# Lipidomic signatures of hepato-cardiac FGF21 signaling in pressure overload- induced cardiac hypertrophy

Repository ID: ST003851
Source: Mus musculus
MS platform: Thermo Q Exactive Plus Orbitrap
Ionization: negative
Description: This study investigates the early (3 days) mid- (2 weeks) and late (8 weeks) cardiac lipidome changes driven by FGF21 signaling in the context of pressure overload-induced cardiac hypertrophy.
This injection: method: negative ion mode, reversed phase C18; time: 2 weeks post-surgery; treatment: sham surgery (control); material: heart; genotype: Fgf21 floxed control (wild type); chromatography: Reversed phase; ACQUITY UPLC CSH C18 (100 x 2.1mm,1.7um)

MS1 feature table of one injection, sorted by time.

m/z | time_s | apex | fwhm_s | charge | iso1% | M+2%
363.0094 | 340 | 9.5e4 | 24 | - | - | -
637.0505 | 340 | 8.9e4 | 20 | - | - | -
509.0443 | 340 | 8.8e4 | 18 | - | - | -
379.0035 | 340 | 8.2e4 | 8 | - | - | -
545.0256 | 340 | 8.1e4 | 80 | - | - | -
224.9979 | 340 | 7.9e4 | 54 | - | - | -
477.0379 | 340 | 7.3e4 | 17 | - | - | -
854.4957 | 341 | 2.1e5 | 11 | 1 | 44 | -
539.0349 | 341 | 8.9e4 | 13 | - | - | -
527.0347 | 341 | 8.9e4 | 30 | - | - | -
365.0052 | 341 | 8.2e4 | 17 | - | - | -
331.0223 | 341 | 8.0e4 | 23 | - | - | -
661.0318 | 341 | 7.5e4 | 51 | - | - | -
220.8867 | 341 | 7.4e4 | 7 | - | - | -
493.0128 | 341 | 7.1e4 | 22 | - | - | -
457.0316 | 341 | 6.7e4 | 20 | - | - | -
227.0131 | 341 | 6.7e4 | 10 | - | - | -
701.0258 | 341 | 6.6e4 | 11 | - | - | -
363.0296 | 341 | 6.3e4 | 7 | - | - | -
173.0807 | 341 | 6.2e4 | 16 | - | - | -
587.0355 | 341 | 6.1e4 | 22 | - | - | -
453.0183 | 341 | 9.9e4 | 33 | - | - | -
427.0412 | 341 | 8.1e4 | 18 | - | - | -
274.9960 | 341 | 7.3e4 | 81 | - | - | -
475.0219 | 341 | 7.3e4 | 53 | - | - | -
317.0059 | 341 | 6.4e4 | 25 | - | - | -
663.0486 | 341 | 6.2e4 | 10 | - | - | -
699.0304 | 341 | 6.1e4 | 5 | - | - | -
884.4404 | 342 | 2.3e5 | 6 | 1 | 55 | -
519.0270 | 342 | 1.1e5 | 37 | - | - | -
277.0107 | 342 | 8.3e4 | 33 | - | - | -
609.0383 | 342 | 8.2e4 | 14 | - | - | -
557.0255 | 342 | 7.9e4 | 42 | - | - | -
285.0006 | 342 | 7.2e4 | 7 | - | - | -
555.0289 | 342 | 7.0e4 | 20 | - | - | -
235.0030 | 342 | 6.6e4 | 7 | - | - | -
595.0226 | 342 | 6.5e4 | 96 | - | - | -
931.4007 | 342 | 6.2e4 | 5 | - | - | -
705.0386 | 342 | 6.1e4 | 4 | - | - | -
265.0106 | 342 | 1.2e5 | 58 | - | - | -
